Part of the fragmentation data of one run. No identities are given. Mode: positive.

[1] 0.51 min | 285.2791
strong (>30%): 208.883 190.874
medium (5-30%): 172.864 200.870 224.897 218.866 179.877 189.872 197.890 142.865 209.893 236.882 201.863 226.891 231.094 180.888 280.118 154.996

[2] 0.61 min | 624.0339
strong (>30%): 622.029
medium (5-30%): 540.007 558.019 475.995 477.986

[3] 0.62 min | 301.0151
strong (>30%): 186.090 185.081 221.057 108.069
medium (5-30%): 223.055 204.032 187.092 107.061 222.062 206.026 219.042 169.061
weak (<5%): 205.033 224.061 130.063

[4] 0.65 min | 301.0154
strong (>30%): 186.089 221.059 185.081 108.069
medium (5-30%): 223.056 204.032 107.062 222.059 187.093 169.063 219.042 206.028 170.070
weak (<5%): 130.068

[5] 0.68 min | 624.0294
strong (>30%): 622.030
medium (5-30%): 540.004 477.987 558.014
weak (<5%): 455.984 475.993 393.968

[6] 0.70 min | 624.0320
strong (>30%): 622.029
medium (5-30%): 540.006 477.989
weak (<5%): 393.971 558.018 475.993

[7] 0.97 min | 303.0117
strong (>30%): 186.089 185.082 221.058 108.069 223.056
medium (5-30%): 107.060 187.091 206.028 219.042 204.030 169.062 222.062 220.054 215.902 170.070 146.078 171.068 205.036

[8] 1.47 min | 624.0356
strong (>30%): 622.030
medium (5-30%): 540.004 455.986 477.991 558.016

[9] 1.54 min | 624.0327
strong (>30%): 622.029
medium (5-30%): 540.005 477.990 413.975
weak (<5%): 558.020 393.969

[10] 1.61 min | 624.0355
strong (>30%): 622.029
medium (5-30%): 540.005 477.990 558.016
weak (<5%): 393.971

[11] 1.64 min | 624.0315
strong (>30%): 622.029
medium (5-30%): 540.006 477.990 393.971 558.016

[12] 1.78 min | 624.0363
strong (>30%): 622.028
medium (5-30%): 540.004 477.986 475.993 558.020 455.987
weak (<5%): 393.968 624.034

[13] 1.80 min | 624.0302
strong (>30%): 622.029
medium (5-30%): 540.005 477.991 558.017 475.995
weak (<5%): 393.968

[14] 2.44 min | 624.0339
strong (>30%): 622.028
medium (5-30%): 540.003 477.990 558.013
weak (<5%): 393.970 475.996

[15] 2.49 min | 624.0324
strong (>30%): 622.029
medium (5-30%): 540.002 477.989 558.015
weak (<5%): 475.994 393.968

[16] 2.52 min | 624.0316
strong (>30%): 622.030
medium (5-30%): 540.004 477.990 413.977 558.019
weak (<5%): 455.990

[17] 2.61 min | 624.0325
strong (>30%): 622.030
medium (5-30%): 540.009 558.018 393.968 477.989
weak (<5%): 624.037

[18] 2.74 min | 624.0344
strong (>30%): 622.029
medium (5-30%): 540.006 477.992 475.992 624.031
weak (<5%): 558.018 331.955 393.970

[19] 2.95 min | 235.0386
strong (>30%): 205.039 207.039
medium (5-30%): 206.043 153.044 170.069 143.059 170.958 168.063 184.964 150.091 99.983 148.050 184.040 205.088 174.976 133.972 142.051 185.083

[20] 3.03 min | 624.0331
strong (>30%): 622.029
medium (5-30%): 540.008 477.989 624.034 558.016 475.990

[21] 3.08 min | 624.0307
strong (>30%): 622.030
medium (5-30%): 540.007 477.989 558.014 455.989 393.971

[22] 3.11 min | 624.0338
strong (>30%): 622.029
medium (5-30%): 540.004 477.987 393.967
weak (<5%): 475.988

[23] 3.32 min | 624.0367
strong (>30%): 622.029
medium (5-30%): 540.004 477.989
weak (<5%): 393.973 558.017

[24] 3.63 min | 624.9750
strong (>30%): 622.030 623.030
medium (5-30%): 540.004 393.964 331.952 477.987 413.973 622.112 541.006 475.996 415.973
weak (<5%): 311.941

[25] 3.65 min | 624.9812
strong (>30%): 622.029 623.031
medium (5-30%): 540.008 477.987 393.970 475.994 558.009
weak (<5%): 352.941 269.931

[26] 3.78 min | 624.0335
strong (>30%): 622.029
medium (5-30%): 540.003 477.990 558.012
weak (<5%): 415.973 624.033 541.011 455.988

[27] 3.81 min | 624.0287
strong (>30%): 622.029
medium (5-30%): 540.006 558.016 477.990 413.977
weak (<5%): 393.975

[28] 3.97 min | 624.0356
strong (>30%): 622.030
medium (5-30%): 540.004 558.019 477.988 455.984 475.992
weak (<5%): 393.970

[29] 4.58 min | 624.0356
strong (>30%): 622.029
medium (5-30%): 540.004 477.989 558.015 415.970
weak (<5%): 475.993 393.970

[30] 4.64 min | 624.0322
strong (>30%): 622.029
medium (5-30%): 540.006 477.988 558.019

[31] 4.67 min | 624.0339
strong (>30%): 622.029
medium (5-30%): 540.005 558.018 477.989 393.971
weak (<5%): 475.997 269.935

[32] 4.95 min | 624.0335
strong (>30%): 622.029
medium (5-30%): 540.005 477.990 331.952
weak (<5%): 475.997

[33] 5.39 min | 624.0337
strong (>30%): 622.029
medium (5-30%): 540.007 477.988 558.015 393.970
weak (<5%): 624.035 455.992

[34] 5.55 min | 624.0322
strong (>30%): 622.030
medium (5-30%): 540.005 477.995 558.019
weak (<5%): 393.971 455.992

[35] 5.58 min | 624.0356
strong (>30%): 622.028
medium (5-30%): 540.007 477.992 558.012
weak (<5%): 624.031 413.984

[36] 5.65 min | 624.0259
strong (>30%): 622.029
medium (5-30%): 540.007 413.976 393.971 558.014 475.996 477.990
weak (<5%): 541.004 624.033

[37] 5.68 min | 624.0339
strong (>30%): 622.029
medium (5-30%): 540.006 558.017 477.990 455.984
weak (<5%): 393.971 624.036

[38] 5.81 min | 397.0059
strong (>30%): 204.031 220.027
medium (5-30%): 222.022 267.990 269.994 206.027 168.060 295.188 286.973 339.231 169.062 285.899 115.966 97.003 275.997 162.005 193.968 331.855

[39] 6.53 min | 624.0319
strong (>30%): 622.031
medium (5-30%): 540.009 558.018 477.991

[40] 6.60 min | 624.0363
strong (>30%): 622.029
medium (5-30%): 540.004 477.989 558.013 622.128
weak (<5%): 393.973

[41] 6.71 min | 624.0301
strong (>30%): 622.030
medium (5-30%): 540.006 558.018 477.985 475.993
weak (<5%): 455.984

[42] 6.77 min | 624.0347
strong (>30%): 622.029
medium (5-30%): 540.004 477.987 393.971 475.996
weak (<5%): 558.019 331.952 455.986

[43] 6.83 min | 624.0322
strong (>30%): 622.028
medium (5-30%): 540.004 477.988 558.015 541.013 393.972
weak (<5%): 455.985 413.974

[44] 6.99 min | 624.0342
strong (>30%): 622.029
medium (5-30%): 540.008 475.996 393.971 558.016 477.991
weak (<5%): 455.986

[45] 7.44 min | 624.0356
strong (>30%): 622.029
medium (5-30%): 540.004 477.989 558.017
weak (<5%): 624.033

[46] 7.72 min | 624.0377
strong (>30%): 622.029
medium (5-30%): 540.006 477.990 558.016

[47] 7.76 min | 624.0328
strong (>30%): 622.029
medium (5-30%): 540.005 477.991 393.967 475.997 558.012 455.991

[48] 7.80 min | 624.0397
strong (>30%): 622.029
medium (5-30%): 540.003 477.986 393.977
weak (<5%): 558.013

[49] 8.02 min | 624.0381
strong (>30%): 622.028
medium (5-30%): 540.004 475.989 477.988
weak (<5%): 393.964 455.987 558.015 624.032

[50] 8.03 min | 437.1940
strong (>30%): 437.191
medium (5-30%): 187.033 359.336 316.853 341.254 299.113 379.270 333.378 218.054 151.938 398.964 355.960 261.137 313.209 366.824 240.902 243.991 272.949

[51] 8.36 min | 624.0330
strong (>30%): 622.028
medium (5-30%): 540.006
weak (<5%): 477.993 351.956 413.975

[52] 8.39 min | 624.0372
strong (>30%): 622.027
medium (5-30%): 540.003 477.986 415.970
weak (<5%): 393.966 269.936 624.037

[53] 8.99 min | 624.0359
strong (>30%): 622.029
medium (5-30%): 540.003 477.990 624.033 393.966
weak (<5%): 541.007

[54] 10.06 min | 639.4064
strong (>30%): 639.409
medium (5-30%): 301.141 553.309 302.142 342.237 475.215 279.052 177.104 604.362 146.894 285.819 322.818 417.326 474.851 524.084 375.116 624.136 373.209

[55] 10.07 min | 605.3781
strong (>30%): 327.228 301.136
medium (5-30%): 325.210 329.241 328.232 326.209 303.062 213.046 357.792 449.820 452.252 324.234 327.281 163.067 297.074 284.111 317.044 279.233

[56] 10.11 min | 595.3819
strong (>30%): 595.379
medium (5-30%): 301.139 262.041 317.202 335.122 341.256 393.933 315.196 206.083 302.159 217.166 255.013 524.285 470.034 200.100 249.096 341.221 268.839

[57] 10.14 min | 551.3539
strong (>30%): 551.356
medium (5-30%): 323.246 425.214 200.114 277.212 146.004 155.073 243.180 301.138 308.106 315.912 476.186 170.080 140.070 390.952 183.014 303.183 238.974

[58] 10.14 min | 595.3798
strong (>30%): 595.377
medium (5-30%): 297.074 140.897 313.205 306.260 315.894 325.075 520.681 354.839 451.098 472.890 158.958 186.101 302.147 271.145 313.370 314.218 300.096

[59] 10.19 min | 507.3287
strong (>30%): 507.327
medium (5-30%): 262.834 331.186 62.949 293.968 277.906 402.182 443.104 462.223 201.046 190.995 452.497 245.190 298.872 347.223 205.023 232.140 233.153

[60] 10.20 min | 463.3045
strong (>30%): 463.303
medium (5-30%): 98.980 159.119 337.158 319.946 192.068 363.115 241.155 304.999 328.028 347.201 425.270 237.112 349.111 116.948 171.033 235.081 348.803

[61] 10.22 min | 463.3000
strong (>30%): 463.301
medium (5-30%): 339.218 379.966 264.124 339.243 184.883 197.941 158.903 244.854 249.056 345.839 240.026 90.949 281.003 329.202 191.003 226.874 374.265

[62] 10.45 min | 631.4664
strong (>30%): 327.228 328.232
medium (5-30%): 329.235 327.285 326.214 325.207
weak (<5%): 394.215 367.010 426.665 629.586

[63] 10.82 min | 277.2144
strong (>30%): 149.023
medium (5-30%): 150.028 121.027 102.025 156.893 236.122 135.044 199.067 175.147 163.148 213.929 145.095 161.916 168.913 204.936 205.088 164.981 195.916

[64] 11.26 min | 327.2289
strong (>30%): 327.229
medium (5-30%): 285.167 131.107 267.161 233.892 166.076 201.170 165.122 288.152 187.059 189.014 201.977 109.102 251.181 284.291 325.196 135.120 292.089

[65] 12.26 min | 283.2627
strong (>30%): 134.095 202.868
medium (5-30%): 211.133 192.871 115.965 220.871 233.894 170.097 210.881 211.165 238.872 235.920 215.881 187.103 116.973 210.131 198.224 95.086

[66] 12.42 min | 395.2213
strong (>30%): 174.990 189.006 173.010 170.996 185.011 184.985 181.051 313.167 158.996 143.003 199.002 131.002 153.022 195.066 191.002 213.044 157.017
medium (5-30%): 116.972

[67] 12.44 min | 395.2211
strong (>30%): 174.991 158.995 189.006 173.010 170.996 131.002 184.988 185.009 156.979 181.051 143.001 186.983 176.989 167.036 187.006 199.001 126.969 145.016

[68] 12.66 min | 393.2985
strong (>30%): 149.023 189.004 173.010 158.995 131.001 313.171 181.053 156.980 185.011 126.966 170.993 155.032 187.032
medium (5-30%): 177.001 174.989 142.999 213.042 167.037

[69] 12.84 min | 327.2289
strong (>30%): 327.231
medium (5-30%): 325.214 234.902 243.886 220.868 240.868 194.868 228.892 323.815 158.966 202.858 325.309 187.109 143.003 217.880 284.295 82.973 193.086

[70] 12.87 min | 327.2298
strong (>30%): 327.228
medium (5-30%): 233.898 238.884 220.869 217.888 210.886 235.898 166.099 175.163 261.892 194.860 98.964 182.123 192.872 221.867 246.877 214.136 264.894

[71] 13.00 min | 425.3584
strong (>30%): 425.360 174.989
medium (5-30%): 184.985 189.013 142.997 151.074 118.092 171.044 170.995 227.069 158.973 193.979 160.000 185.023 142.023 216.039 100.972 337.169

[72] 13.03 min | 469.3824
strong (>30%): 469.384
medium (5-30%): 287.173 422.434 339.172 158.993 349.353 351.056 105.067 149.131 163.151 289.220 283.163 339.807 253.097 255.076 408.710 267.176 328.230

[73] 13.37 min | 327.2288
strong (>30%): 327.228
medium (5-30%): 325.217 238.883 256.264 243.890 192.877 135.118 207.134 284.293 285.276 173.151 158.871 220.885 215.891 173.132 107.088 159.081 194.869

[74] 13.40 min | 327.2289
strong (>30%): 327.228 284.296
medium (5-30%): 285.305 133.977 233.898 115.964 220.866 279.204 173.143 256.262 109.102 214.232 228.148 62.080 107.083 149.132 232.861 244.879

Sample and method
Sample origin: Homo sapiens
Instrument: maXis
This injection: blank injection
Study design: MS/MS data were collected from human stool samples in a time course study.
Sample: method: maXis instrument, MS/MS; material: stool
Data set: Human Stool Study from Human Stool
Accession: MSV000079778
